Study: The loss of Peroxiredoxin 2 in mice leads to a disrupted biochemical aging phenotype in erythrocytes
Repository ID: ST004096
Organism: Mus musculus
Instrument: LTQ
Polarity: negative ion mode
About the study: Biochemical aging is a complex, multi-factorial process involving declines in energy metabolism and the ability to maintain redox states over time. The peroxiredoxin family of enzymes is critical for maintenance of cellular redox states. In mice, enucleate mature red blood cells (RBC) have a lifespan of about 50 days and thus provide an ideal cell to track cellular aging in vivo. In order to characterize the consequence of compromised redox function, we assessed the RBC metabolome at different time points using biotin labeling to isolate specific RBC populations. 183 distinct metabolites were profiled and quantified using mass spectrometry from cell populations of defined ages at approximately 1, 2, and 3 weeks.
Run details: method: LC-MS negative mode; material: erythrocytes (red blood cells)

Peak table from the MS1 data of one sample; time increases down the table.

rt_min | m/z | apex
5.45 | 194.2 | 9.4e3
5.45 | 472.5 | 8.6e3
5.45 | 371.2 | 7.8e3
5.45 | 160.2 | 7.6e3
5.45 | 573.4 | 5.7e3
5.45 | 732.7 | 3.4e3
5.46 | 355.4 | 1.4e4
5.46 | 369.2 | 8.7e3
5.46 | 443.3 | 8.7e3
5.46 | 118.3 | 6.8e3
5.46 | 414.0 | 1.1e4
5.46 | 387.3 | 9.6e3
5.46 | 477.5 | 8.5e3
5.46 | 464.2 | 8.0e3
5.46 | 203.2 | 5.4e3
5.46 | 262.3 | 4.4e3
5.46 | 902.6 | 4.0e3
5.47 | 542.0 | 1.6e4
5.47 | 388.4 | 1.5e4
5.47 | 689.3 | 9.2e3
5.47 | 731.6 | 8.1e3
5.47 | 659.0 | 8.0e3
5.47 | 478.2 | 7.6e3
5.47 | 681.2 | 6.7e3
5.47 | 640.2 | 5.5e3
5.47 | 614.5 | 4.1e3
5.47 | 701.6 | 3.3e3
5.48 | 463.6 | 1.4e4
5.48 | 574.1 | 1.2e4
5.48 | 492.2 | 1.1e4
5.48 | 595.4 | 1.1e4
5.48 | 230.3 | 9.7e3
5.48 | 210.2 | 9.5e3
5.48 | 682.4 | 8.6e3
5.48 | 658.4 | 8.6e3
5.48 | 322.5 | 7.7e3
5.48 | 871.2 | 6.9e3
5.48 | 427.2 | 6.6e3
5.48 | 368.3 | 6.6e3
5.48 | 465.0 | 5.9e3
5.48 | 651.6 | 5.7e3
5.48 | 842.2 | 5.6e3
5.48 | 643.7 | 5.4e3
5.48 | 350.3 | 5.3e3
5.48 | 702.3 | 4.9e3
5.48 | 653.1 | 4.7e3
5.48 | 704.8 | 2.1e3
5.49 | 818.4 | 1.5e4
5.49 | 561.5 | 1.5e4
5.49 | 819.9 | 1.4e4
5.49 | 804.1 | 1.2e4
5.49 | 667.0 | 1.1e4
5.49 | 428.2 | 8.8e3
5.49 | 624.6 | 8.6e3
5.49 | 720.7 | 8.1e3
5.49 | 835.7 | 7.9e3
5.49 | 170.1 | 7.3e3
5.49 | 862.4 | 6.9e3
5.49 | 859.1 | 6.5e3
5.49 | 275.2 | 6.2e3
5.49 | 612.2 | 5.8e3
5.49 | 554.0 | 4.0e3
5.49 | 718.7 | 1.6e4
5.49 | 231.2 | 1.4e4
5.49 | 533.1 | 1.4e4
5.49 | 356.7 | 1.3e4
5.49 | 401.1 | 1.3e4
5.49 | 455.4 | 1.0e4
5.49 | 390.3 | 9.5e3
5.49 | 555.6 | 9.4e3
5.49 | 492.5 | 6.8e3
5.49 | 593.9 | 6.6e3
5.49 | 877.8 | 6.3e3
5.49 | 703.2 | 5.9e3
5.49 | 577.3 | 5.9e3
5.49 | 543.0 | 5.4e3
5.49 | 540.0 | 5.0e3
5.49 | 498.7 | 5.0e3
5.49 | 845.4 | 4.1e3
5.49 | 687.5 | 3.9e3
5.50 | 111.3 | 1.4e4
5.50 | 374.3 | 1.0e4
5.50 | 375.4 | 1.0e4
5.50 | 385.0 | 9.4e3
5.50 | 681.8 | 8.5e3
5.50 | 651.9 | 5.7e3
5.50 | 480.3 | 5.6e3
5.50 | 733.6 | 5.5e3
5.50 | 618.4 | 5.4e3
5.50 | 238.2 | 3.8e3
5.50 | 466.0 | 2.5e3
5.50 | 426.4 | 7.8e3
5.50 | 638.9 | 7.3e3
5.50 | 846.5 | 5.2e3
5.50 | 802.3 | 4.1e3
5.51 | 667.7 | 1.6e4
5.51 | 397.7 | 1.3e4
5.51 | 437.4 | 1.3e4
5.51 | 804.6 | 1.2e4
5.51 | 871.3 | 7.0e3
5.51 | 612.7 | 6.8e3
5.51 | 591.4 | 6.3e3
5.51 | 696.4 | 5.9e3
5.51 | 264.4 | 5.8e3
5.51 | 844.5 | 4.9e3
5.51 | 456.5 | 4.2e3
5.51 | 436.1 | 2.9e3
5.52 | 244.1 | 1.5e4
5.52 | 761.6 | 1.5e4
5.52 | 370.9 | 1.5e4
5.52 | 792.6 | 1.5e4
5.52 | 422.7 | 1.4e4
5.52 | 645.6 | 1.3e4
5.52 | 197.1 | 1.2e4
5.52 | 418.7 | 1.1e4
5.52 | 245.1 | 9.1e3
5.52 | 386.7 | 8.4e3
5.52 | 627.0 | 6.7e3
5.52 | 665.4 | 5.8e3
5.52 | 521.4 | 5.1e3
5.52 | 356.3 | 1.2e4
5.52 | 289.2 | 1.2e4
5.52 | 660.6 | 1.2e4
5.52 | 261.2 | 1.0e4
5.52 | 174.2 | 7.8e3
5.52 | 496.9 | 6.9e3
5.52 | 593.6 | 5.9e3
5.52 | 619.3 | 5.6e3
5.52 | 204.3 | 5.2e3
5.52 | 551.8 | 5.0e3
5.52 | 609.2 | 4.5e3
5.53 | 342.6 | 1.4e4
5.53 | 425.6 | 1.1e4
5.53 | 620.7 | 1.0e4
5.53 | 460.7 | 8.1e3
5.53 | 118.3 | 7.9e3
5.53 | 846.2 | 6.9e3
5.53 | 337.1 | 6.8e3
5.53 | 594.9 | 5.9e3
5.53 | 126.2 | 5.4e3
5.53 | 469.5 | 5.1e3
5.53 | 459.4 | 1.5e4
5.53 | 399.3 | 1.2e4
5.53 | 478.7 | 9.7e3
5.53 | 212.1 | 7.8e3
5.53 | 485.2 | 6.2e3
5.53 | 154.2 | 5.7e3
5.54 | 348.4 | 1.2e4
5.54 | 385.5 | 8.4e3
5.54 | 292.2 | 7.9e3
5.54 | 582.1 | 5.3e3
5.54 | 677.9 | 4.7e3
5.54 | 732.6 | 4.2e3
5.54 | 930.2 | 3.2e3
5.55 | 327.4 | 1.2e4
5.55 | 819.3 | 8.1e3
5.55 | 378.3 | 5.7e3
5.55 | 387.1 | 5.4e3
5.55 | 557.3 | 5.4e3
5.55 | 465.3 | 5.2e3
5.55 | 240.1 | 5.2e3
5.55 | 766.6 | 4.1e3
5.55 | 708.0 | 4.0e3
5.55 | 208.2 | 1.5e4
5.55 | 397.3 | 1.1e4
5.55 | 398.3 | 8.4e3
5.55 | 507.3 | 8.3e3
5.55 | 323.4 | 7.3e3
5.55 | 690.5 | 6.5e3
5.55 | 482.4 | 6.4e3
5.55 | 622.8 | 5.6e3
5.55 | 224.3 | 5.4e3
5.55 | 612.3 | 4.9e3
5.56 | 386.4 | 1.1e4
5.56 | 506.3 | 9.7e3
5.56 | 370.4 | 9.0e3
5.56 | 885.7 | 7.4e3
5.56 | 376.4 | 6.8e3
5.56 | 805.6 | 6.3e3
5.56 | 579.3 | 4.3e3
5.57 | 382.4 | 9.2e3
5.57 | 876.7 | 9.0e3
5.57 | 324.4 | 8.9e3
5.57 | 461.4 | 8.6e3
5.57 | 720.6 | 8.4e3
5.57 | 595.7 | 8.2e3
5.57 | 689.9 | 6.5e3
5.57 | 708.3 | 6.4e3
5.57 | 847.5 | 6.1e3
5.57 | 368.7 | 5.6e3
5.57 | 828.1 | 5.6e3
5.57 | 512.4 | 5.2e3
5.57 | 274.4 | 4.3e3
5.57 | 467.9 | 3.4e3
5.57 | 296.4 | 1.2e4
5.57 | 153.2 | 1.0e4
5.57 | 709.5 | 8.0e3
5.57 | 654.2 | 6.4e3
5.57 | 592.6 | 5.7e3
5.57 | 902.9 | 5.5e3
5.57 | 266.4 | 5.3e3
5.58 | 420.4 | 1.2e4
5.58 | 610.3 | 1.1e4
5.58 | 144.2 | 1.0e4
5.58 | 621.6 | 6.5e3
5.58 | 806.5 | 6.3e3
5.58 | 503.2 | 6.2e3
5.58 | 452.4 | 6.1e3
5.58 | 477.3 | 5.5e3
5.58 | 192.2 | 4.8e3
5.58 | 580.0 | 4.2e3
5.58 | 120.2 | 1.3e4
5.58 | 225.2 | 1.1e4
5.58 | 742.6 | 8.1e3
5.58 | 709.1 | 6.5e3
5.58 | 691.3 | 6.4e3
5.58 | 556.1 | 6.3e3
5.58 | 661.8 | 5.9e3
5.58 | 509.0 | 5.6e3
5.58 | 762.4 | 5.6e3
5.58 | 140.2 | 5.6e3
5.58 | 156.2 | 5.3e3
5.58 | 202.2 | 5.0e3
5.58 | 546.4 | 4.9e3
5.58 | 715.5 | 3.6e3
5.59 | 373.4 | 1.4e4
5.59 | 883.6 | 1.3e4
5.59 | 456.4 | 6.6e3
5.59 | 236.2 | 6.1e3
5.59 | 464.6 | 5.7e3
5.59 | 905.0 | 5.7e3
5.59 | 644.6 | 5.5e3
5.60 | 132.3 | 1.6e4
5.60 | 152.2 | 1.5e4
5.60 | 611.4 | 1.0e4
5.60 | 457.3 | 8.8e3
5.60 | 889.0 | 8.2e3
5.60 | 385.3 | 7.7e3
5.60 | 620.1 | 7.3e3
5.60 | 492.9 | 6.5e3
5.60 | 505.2 | 6.4e3
5.60 | 694.4 | 5.0e3
5.60 | 437.3 | 1.2e4
5.60 | 272.3 | 1.0e4
5.60 | 782.3 | 8.5e3
5.60 | 413.1 | 8.4e3
5.60 | 795.6 | 8.2e3
5.60 | 594.8 | 8.0e3
5.60 | 670.1 | 7.6e3
5.60 | 737.7 | 7.1e3
5.60 | 575.3 | 7.0e3
5.60 | 872.6 | 5.6e3
5.60 | 218.2 | 5.4e3
5.60 | 216.2 | 5.3e3
5.61 | 721.6 | 1.6e4
5.61 | 177.2 | 1.6e4
5.61 | 878.7 | 1.5e4
5.61 | 503.6 | 1.4e4
5.61 | 571.7 | 1.2e4
5.61 | 716.5 | 1.1e4
5.61 | 763.6 | 1.1e4
5.61 | 487.5 | 1.0e4
5.61 | 334.4 | 9.9e3
5.61 | 422.3 | 8.7e3
5.61 | 554.2 | 8.6e3
5.61 | 673.6 | 5.5e3
5.61 | 258.3 | 4.2e3
5.62 | 430.3 | 1.6e4
5.62 | 187.2 | 1.6e4
5.62 | 540.4 | 1.5e4
5.62 | 412.4 | 1.5e4
5.62 | 508.4 | 1.3e4
5.62 | 127.2 | 1.3e4
5.62 | 442.4 | 1.2e4
5.62 | 661.5 | 1.2e4
5.62 | 201.2 | 1.1e4
5.62 | 273.3 | 1.1e4
5.62 | 433.2 | 1.1e4
5.62 | 468.4 | 1.1e4
5.62 | 847.1 | 1.1e4
5.62 | 596.2 | 9.7e3
5.62 | 356.3 | 8.2e3
5.62 | 504.3 | 7.7e3
5.62 | 451.4 | 6.9e3
5.62 | 239.4 | 5.8e3
5.62 | 467.1 | 5.8e3
5.62 | 733.6 | 5.3e3
5.62 | 692.2 | 4.2e3
5.62 | 516.4 | 3.7e3
5.62 | 837.4 | 1.5e4
5.62 | 312.6 | 1.5e4
5.62 | 676.6 | 1.4e4
5.62 | 291.3 | 1.3e4
5.62 | 662.8 | 1.2e4
5.62 | 877.8 | 1.0e4
5.62 | 386.6 | 8.9e3
5.62 | 128.2 | 7.9e3
5.62 | 485.5 | 7.5e3
5.62 | 890.8 | 4.7e3
5.62 | 915.2 | 4.5e3
5.62 | 854.8 | 4.5e3
5.62 | 933.9 | 3.7e3
5.63 | 465.3 | 1.6e4
5.63 | 722.4 | 1.5e4
5.63 | 421.2 | 1.5e4
5.63 | 530.8 | 1.4e4
5.63 | 111.1 | 1.4e4
5.63 | 181.2 | 1.3e4
5.63 | 138.3 | 1.2e4
5.63 | 469.5 | 1.2e4
5.63 | 666.6 | 1.2e4
5.63 | 884.8 | 1.1e4
5.63 | 796.4 | 1.1e4
5.63 | 383.4 | 1.0e4
5.63 | 633.1 | 8.7e3
5.63 | 588.3 | 7.6e3
5.63 | 604.6 | 7.4e3
5.63 | 376.3 | 7.4e3
5.63 | 505.6 | 7.1e3
5.64 | 511.1 | 1.3e4
5.64 | 174.2 | 1.1e4
5.64 | 315.1 | 9.3e3
5.64 | 800.7 | 9.1e3
5.64 | 465.0 | 8.1e3
5.64 | 455.2 | 5.5e3
5.64 | 597.0 | 2.9e3
5.64 | 628.8 | 1.6e4
5.64 | 861.6 | 1.5e4
5.64 | 539.5 | 1.2e4
5.64 | 375.3 | 1.2e4
5.64 | 512.4 | 1.2e4
5.64 | 506.2 | 1.1e4
5.64 | 613.7 | 1.0e4
5.64 | 615.6 | 9.7e3
5.64 | 348.4 | 9.5e3
5.64 | 251.4 | 9.2e3
5.64 | 570.5 | 8.1e3
5.64 | 847.6 | 8.0e3
5.64 | 217.1 | 6.7e3
5.64 | 606.9 | 5.6e3
5.64 | 235.2 | 5.6e3
5.64 | 618.3 | 5.5e3
5.64 | 871.4 | 5.4e3
5.64 | 583.7 | 5.3e3
5.64 | 620.3 | 5.0e3
5.65 | 870.1 | 1.5e4
5.65 | 507.8 | 1.3e4
5.65 | 868.2 | 1.3e4
5.65 | 882.3 | 1.3e4
5.65 | 358.6 | 1.3e4
5.65 | 259.2 | 1.0e4
5.65 | 628.4 | 1.0e4
5.65 | 805.7 | 9.3e3
5.65 | 688.7 | 9.1e3
5.65 | 884.3 | 8.9e3
5.65 | 595.4 | 7.1e3
5.65 | 463.0 | 6.0e3
5.65 | 844.5 | 5.2e3
5.65 | 563.6 | 4.3e3
5.65 | 706.5 | 4.1e3
5.65 | 738.5 | 3.6e3
5.66 | 374.1 | 1.3e4
5.66 | 615.1 | 1.3e4
5.66 | 740.5 | 1.2e4
5.66 | 302.4 | 1.1e4
5.66 | 860.7 | 8.9e3
5.66 | 428.9 | 8.6e3
5.66 | 388.4 | 7.7e3
5.66 | 275.3 | 7.5e3
5.66 | 342.4 | 6.1e3
5.66 | 326.4 | 1.4e4
5.66 | 257.3 | 1.4e4
5.66 | 793.7 | 1.3e4
5.66 | 424.4 | 1.1e4
5.66 | 338.6 | 1.1e4
5.66 | 689.4 | 9.4e3
5.66 | 356.9 | 9.2e3
5.66 | 746.5 | 8.5e3
5.66 | 261.2 | 8.5e3
5.66 | 731.3 | 7.8e3
5.66 | 396.5 | 7.2e3
5.66 | 780.9 | 5.8e3
5.66 | 290.2 | 4.6e3
5.66 | 678.8 | 3.7e3
5.67 | 368.5 | 1.2e4
5.67 | 270.4 | 1.2e4
5.67 | 526.3 | 1.2e4
5.67 | 287.3 | 7.8e3
5.67 | 239.2 | 7.4e3
5.67 | 732.7 | 7.2e3
5.67 | 556.3 | 6.3e3
5.67 | 609.9 | 5.7e3
5.67 | 902.8 | 5.2e3
5.67 | 321.3 | 5.1e3
5.67 | 537.5 | 5.0e3
5.67 | 289.2 | 4.9e3
5.67 | 306.4 | 4.4e3
5.67 | 509.6 | 3.8e3
5.67 | 850.5 | 2.3e3
5.68 | 548.2 | 1.5e4
